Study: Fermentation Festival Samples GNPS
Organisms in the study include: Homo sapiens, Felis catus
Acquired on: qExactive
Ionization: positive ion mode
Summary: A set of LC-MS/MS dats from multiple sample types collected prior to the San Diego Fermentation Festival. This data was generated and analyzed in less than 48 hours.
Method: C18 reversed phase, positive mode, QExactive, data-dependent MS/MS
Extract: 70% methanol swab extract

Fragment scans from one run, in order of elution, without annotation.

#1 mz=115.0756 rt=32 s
"ProductMz","int"
"108.9586","716"
"109.9591","682"
"115.0760","1000"

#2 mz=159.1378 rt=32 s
"ProductMz","int"
"103.9433","16"
"105.9350","22"
"107.9507","175"
"108.9584","18"
"112.9667","45"
"113.9639","58"
"114.9717","53"
"117.9350","45"
"117.9458","17"
"117.9595","54"
"125.9610","129"
"128.9508","1000"
"131.9744","15"
"135.9453","541"
"135.9691","11"
"140.9606","14"
"141.0908","24"
"146.9612","391"
"153.9557","245"

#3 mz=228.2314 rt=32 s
"ProductMz","int"
"113.9639","881"
"116.9514","42"
"119.9752","58"
"123.0805","201"
"128.0007","57"
"131.9742","252"
"155.9746","53"
"163.9648","87"
"165.0908","89"
"183.1016","78"
"186.9681","47"
"204.9788","43"
"228.2319","1000"

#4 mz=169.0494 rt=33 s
"ProductMz","int"
"105.0701","35"
"107.0859","177"
"109.0287","309"
"109.0651","67"
"109.1014","47"
"111.0078","55"
"111.0443","74"
"113.0601","10"
"113.9639","14"
"117.9664","15"
"123.0805","85"
"123.1169","38"
"125.0598","57"
"126.0312","167"
"127.0391","12"
"133.0647","39"
"133.1010","10"
"137.0234","12"
"140.9821","10"
"141.0545","1000"
"141.0909","16"
"151.0390","21"
"151.0754","65"
"151.1116","85"
"154.0258","71"
"160.0566","12"
"169.0494","766"

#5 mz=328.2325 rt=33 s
"ProductMz","int"
"133.0860","1000"
"177.1119","264"
"283.1758","350"
"316.6937","29"

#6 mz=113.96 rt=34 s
"ProductMz","int"
"100.9432","12"
"108.9587","16"
"113.9639","1000"

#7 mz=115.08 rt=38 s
"ProductMz","int"
"114.9716","583"
"115.0391","58"
"115.0542","67"
"115.0756","1000"
"115.0949","600"
"115.1233","45"

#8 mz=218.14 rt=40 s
"ProductMz","int"
"123.0809","28"
"127.0753","21"
"137.0958","21"
"141.0905","18"
"155.1065","61"
"165.0910","103"
"176.9327","93"
"183.1015","413"
"194.9434","1000"
"212.9536","69"

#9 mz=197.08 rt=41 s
"ProductMz","int"
"105.0701","23"
"107.0859","34"
"109.0651","40"
"109.1013","119"
"111.0441","40"
"111.0809","25"
"119.0860","23"
"121.0651","28"
"121.1012","21"
"123.0806","41"
"125.0597","327"
"133.0643","31"
"133.1012","91"
"135.1172","26"
"137.0592","78"
"137.0960","277"
"151.0389","1000"
"151.0753","131"
"151.1122","79"
"154.1226","167"
"161.0956","71"
"161.1325","25"
"168.9979","21"
"179.0334","22"
"179.0699","434"
"179.1062","166"
"197.0797","316"

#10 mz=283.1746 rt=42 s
"ProductMz","int"
"133.0859","1000"
"151.0964","20"
"177.1119","111"
"195.1218","18"
"225.1098","24"
"260.0026","16"
"265.1404","378"

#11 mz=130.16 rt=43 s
"ProductMz","int"
"113.9638","228"
"120.0238","95"
"130.1591","1000"

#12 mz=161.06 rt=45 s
"ProductMz","int"
"104.0306","13"
"105.0699","14"
"114.9712","258"
"117.0387","25"
"117.0701","34"
"126.0439","51"
"133.0644","18"
"137.9868","1000"
"139.0514","136"
"148.0565","12"

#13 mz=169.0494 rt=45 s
"ProductMz","int"
"105.0699","20"
"107.0858","138"
"109.0287","317"
"109.0650","52"
"109.1016","29"
"111.0079","70"
"111.0443","95"
"116.9666","10"
"123.0805","67"
"123.1169","39"
"125.0598","51"
"126.0311","187"
"133.1014","15"
"141.0545","1000"
"151.0388","20"
"151.0753","38"
"151.1117","52"
"154.0258","58"
"169.0493","810"

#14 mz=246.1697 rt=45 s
"ProductMz","int"
"105.0345","38"
"109.0650","38"
"121.0648","216"
"125.0602","51"
"126.0548","53"
"132.9729","34"
"144.1024","41"
"165.0903","190"
"166.0868","43"
"183.1011","385"
"187.0959","686"
"193.1228","80"
"204.9278","74"
"211.1332","140"
"222.9023","58"
"246.1693","1000"

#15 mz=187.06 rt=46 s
"ProductMz","int"
"105.0702","30"
"105.9352","12"
"109.0289","55"
"109.1016","11"
"112.0158","30"
"116.9520","12"
"117.9595","10"
"118.9672","11"
"119.9753","29"
"123.0805","203"
"127.0390","390"
"127.0753","22"
"128.9505","28"
"141.0545","162"
"141.0909","28"
"144.9610","13"
"151.0754","61"
"155.0338","1000"
"163.9402","36"
"169.0492","35"
"169.0856","34"
"187.0594","55"

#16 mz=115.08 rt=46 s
"ProductMz","int"
"114.9715","650"
"115.0756","1000"
"115.0949","554"

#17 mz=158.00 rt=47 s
"ProductMz","int"
"102.0917","37"
"106.9922","706"
"111.9687","77"
"125.0026","1000"
"140.0339","16"
"140.0782","12"
"140.1066","29"
"158.0027","40"

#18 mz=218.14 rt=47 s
"ProductMz","int"
"123.0807","37"
"125.0600","21"
"127.0756","28"
"137.0961","36"
"141.0907","29"
"145.0843","16"
"155.1066","89"
"165.0909","125"
"176.9326","98"
"183.1015","531"
"194.9434","1000"
"212.9543","64"

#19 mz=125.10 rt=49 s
"ProductMz","int"
"107.0497","101"
"107.0858","411"
"111.0443","55"
"125.0962","1000"

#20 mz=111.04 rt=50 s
"ProductMz","int"
"111.0444","438"
"111.0807","1000"

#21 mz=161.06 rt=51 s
"ProductMz","int"
"104.0310","16"
"113.0363","15"
"114.9712","247"
"117.0384","36"
"117.0698","28"
"126.0439","64"
"133.0649","18"
"137.9868","1000"
"139.0515","243"
"148.0567","29"

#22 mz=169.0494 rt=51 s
"ProductMz","int"
"107.0858","88"
"109.0287","309"
"109.0651","60"
"109.1015","16"
"111.0079","52"
"111.0443","84"
"123.0805","51"
"123.1171","25"
"125.0598","42"
"126.0312","177"
"141.0545","1000"
"151.0386","25"
"151.0502","10"
"151.0750","29"
"151.1118","24"
"154.0261","66"
"169.0494","749"

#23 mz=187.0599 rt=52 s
"ProductMz","int"
"109.0288","46"
"112.0157","31"
"119.9754","16"
"123.0805","116"
"127.0391","449"
"127.0755","16"
"141.0545","166"
"141.0910","20"
"151.0755","38"
"155.0338","1000"
"163.9400","20"
"169.0496","42"
"169.0854","26"
"187.0603","47"

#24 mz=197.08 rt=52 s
"ProductMz","int"
"105.0704","20"
"107.0496","18"
"107.0855","21"
"109.0651","60"
"109.1016","96"
"110.0361","13"
"111.0444","15"
"116.9663","23"
"119.0858","18"
"123.0804","32"
"123.1175","18"
"125.0598","276"
"133.1013","76"
"137.0597","50"
"137.0962","228"
"151.0389","1000"
"151.0751","97"
"151.1118","84"
"154.1224","90"
"156.0841","13"
"156.9977","14"
"161.0959","72"
"179.0702","497"
"179.1064","175"
"181.0538","14"
"182.0565","17"
"197.0805","190"

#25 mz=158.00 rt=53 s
"ProductMz","int"
"102.0918","31"
"106.9923","786"
"111.9686","86"
"125.0026","1000"
"129.9789","12"
"140.0341","15"
"140.1069","50"
"158.0029","38"

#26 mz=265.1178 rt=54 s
"ProductMz","int"
"101.0713","36"
"102.0554","15"
"120.0810","32"
"129.0659","117"
"130.0499","1000"
"136.0756","175"
"147.0763","123"
"166.0863","53"

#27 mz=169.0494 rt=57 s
"ProductMz","int"
"107.0858","86"
"109.0286","271"
"109.0649","23"
"109.1014","14"
"110.0364","15"
"111.0080","54"
"111.0443","100"
"123.0804","39"
"123.1171","18"
"125.0598","89"
"126.0312","168"
"141.0545","1000"
"151.0387","31"
"151.0751","16"
"151.1115","37"
"154.0260","77"
"169.0494","808"

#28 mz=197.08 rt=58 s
"ProductMz","int"
"107.0858","10"
"109.0650","34"
"109.1014","56"
"110.0365","16"
"111.0443","12"
"116.9663","12"
"119.0857","34"
"123.1171","11"
"125.0598","304"
"133.1012","34"
"137.0597","44"
"137.0960","144"
"149.0597","16"
"151.0389","1000"
"151.0750","76"
"151.1117","18"
"154.1226","42"
"161.0961","12"
"179.0700","443"
"179.1060","52"
"182.0572","12"
"197.0801","179"

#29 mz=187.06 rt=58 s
"ProductMz","int"
"105.0701","11"
"105.9350","12"
"109.0286","47"
"112.0158","32"
"123.0805","187"
"127.0390","435"
"127.0756","27"
"128.9507","11"
"141.0544","177"
"141.0909","39"
"144.9609","25"
"151.0750","67"
"155.0337","1000"
"163.9399","13"
"169.0504","37"
"169.0858","33"
"187.0600","56"

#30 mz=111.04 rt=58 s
"ProductMz","int"
"111.0072","28"
"111.0442","356"
"111.0807","1000"

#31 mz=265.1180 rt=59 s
"ProductMz","int"
"101.0714","29"
"120.0810","42"
"129.0661","94"
"130.0499","1000"
"136.0757","158"
"147.0762","113"
"166.0859","69"
"204.9987","10"
"207.0996","12"
"242.0570","12"

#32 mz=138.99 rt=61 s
"ProductMz","int"
"111.0444","24"
"111.0807","47"
"114.9711","31"
"115.9702","1000"
"121.0286","105"
"121.0649","33"
"121.1012","48"

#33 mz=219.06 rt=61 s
"ProductMz","int"
"105.0694","26"
"154.9314","38"
"154.9423","28"
"172.9414","83"
"176.9323","29"
"177.0912","27"
"177.9328","56"
"190.9529","101"
"191.0592","32"
"194.9433","291"
"195.9434","1000"
"200.9180","25"
"203.1423","51"
"213.9539","90"
"219.0634","51"

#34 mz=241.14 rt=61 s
"ProductMz","int"
"101.0601","9"
"107.0860","15"
"109.0650","16"
"111.0809","9"
"116.9666","32"
"121.1012","18"
"123.0809","16"
"125.0950","9"
"137.0966","10"
"139.0754","10"
"147.0803","15"
"163.0748","10"
"163.1113","11"
"165.0910","11"
"176.9320","60"
"177.0893","9"
"181.0488","13"
"181.0838","116"
"181.1212","12"
"194.9434","685"
"197.0292","17"
"205.1221","14"
"212.9538","51"
"213.0240","12"
"217.9593","396"
"223.0959","18"
"223.1330","37"
"241.1408","1000"

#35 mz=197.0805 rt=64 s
"ProductMz","int"
"109.0651","14"
"109.1012","43"
"110.0366","25"
"111.0441","14"
"119.0857","26"
"125.0598","317"
"137.0598","25"
"137.0962","81"
"149.0594","13"
"151.0389","1000"
"151.0744","52"
"151.1120","21"
"154.1226","43"
"179.0701","469"
"179.1052","48"
"182.0569","14"
"197.0804","194"

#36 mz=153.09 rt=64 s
"ProductMz","int"
"107.0495","34"
"107.0858","535"
"108.9616","22"
"109.0652","96"
"109.1015","328"
"110.0364","73"
"111.0443","1000"
"111.0807","248"
"111.9687","76"
"117.0700","45"
"118.9548","37"
"121.0287","151"
"125.0598","879"
"125.0963","139"
"129.9862","92"
"135.0804","326"
"135.1169","282"
"141.9704","86"
"147.9566","36"
"153.0910","375"

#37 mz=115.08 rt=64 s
"ProductMz","int"
"114.9713","1000"
"115.0392","78"
"115.0755","831"
"115.0950","701"
"115.1229","84"

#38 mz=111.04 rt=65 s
"ProductMz","int"
"100.2085","826"
"104.7156","1000"
"109.3074","795"

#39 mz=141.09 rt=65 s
"ProductMz","int"
"113.9637","26"
"115.9699","49"
"116.9662","375"
"117.9663","1000"
"123.0806","72"
"123.1164","37"
"126.9718","25"
"138.9855","11"
"141.0907","77"

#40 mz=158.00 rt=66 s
"ProductMz","int"
"102.0917","30"
"106.9922","825"
"111.9688","101"
"116.9663","14"
"125.0026","1000"
"129.9789","19"
"139.9631","10"
"140.0337","10"
"158.0026","46"

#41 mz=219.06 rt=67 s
"ProductMz","int"
"172.9427","87"
"177.0906","23"
"177.9329","91"
"190.9516","24"
"191.0592","97"
"194.9433","202"
"195.9071","27"
"195.9432","1000"
"203.1428","79"
"213.9533","85"
"219.0627","147"

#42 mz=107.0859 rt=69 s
"ProductMz","int"
"105.0702","488"
"107.0857","1000"

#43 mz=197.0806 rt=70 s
"ProductMz","int"
"109.1015","16"
"110.0365","19"
"111.0443","12"
"119.0858","13"
"125.0598","310"
"133.1015","11"
"137.0598","17"
"137.0960","46"
"149.0596","22"
"151.0389","1000"
"151.0748","47"
"154.1225","20"
"179.0701","412"
"179.1038","21"
"182.0575","15"
"197.0805","164"

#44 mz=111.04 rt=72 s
"ProductMz","int"
"111.0443","433"
"111.0807","1000"

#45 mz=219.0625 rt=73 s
"ProductMz","int"
"119.0854","24"
"129.1591","24"
"172.9424","42"
"177.9317","91"
"190.9524","39"
"191.0592","36"
"194.9432","257"
"195.9433","1000"
"201.0026","23"
"203.1425","26"
"213.9532","26"
"219.0626","43"

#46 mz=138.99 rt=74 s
"ProductMz","int"
"111.0444","21"
"111.0806","45"
"114.9713","23"
"115.9702","1000"
"121.0285","102"
"121.0650","19"
"121.1013","43"

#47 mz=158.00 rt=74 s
"ProductMz","int"
"102.0917","30"
"106.9922","808"
"111.9686","65"
"125.0026","1000"
"139.9824","10"
"158.0027","40"

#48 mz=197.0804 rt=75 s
"ProductMz","int"
"100.9632","27"
"105.0700","37"
"105.8999","29"
"107.0855","38"
"109.0652","69"
"109.1013","186"
"119.0856","65"
"121.1016","58"
"123.0807","37"
"125.0598","342"
"133.1014","152"
"137.0598","114"
"137.0959","461"
"151.0388","1000"
"151.0752","123"
"151.1118","172"
"154.1224","205"
"161.0962","61"
"161.1322","48"
"179.0701","466"
"179.1058","247"
"179.1428","42"
"182.0572","194"
"197.0797","406"

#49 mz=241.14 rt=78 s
"ProductMz","int"
"107.0861","11"
"109.0652","10"
"111.0808","11"
"121.1015","29"
"123.0805","9"
"125.0598","11"
"125.0965","10"
"149.0959","9"
"163.0752","12"
"163.1115","16"
"165.0910","11"
"176.9328","43"
"177.1270","12"
"181.0850","12"
"194.9433","588"
"202.7697","8"
"205.1229","31"
"212.9536","37"
"217.9594","385"
"223.0437","17"
"223.1316","16"
"241.1409","1000"

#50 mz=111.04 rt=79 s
"ProductMz","int"
"104.6851","1000"

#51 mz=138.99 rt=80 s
"ProductMz","int"
"111.0806","38"
"113.9636","10"
"114.9710","23"
"115.9702","1000"
"121.0286","110"
"121.0651","23"
"121.1013","43"
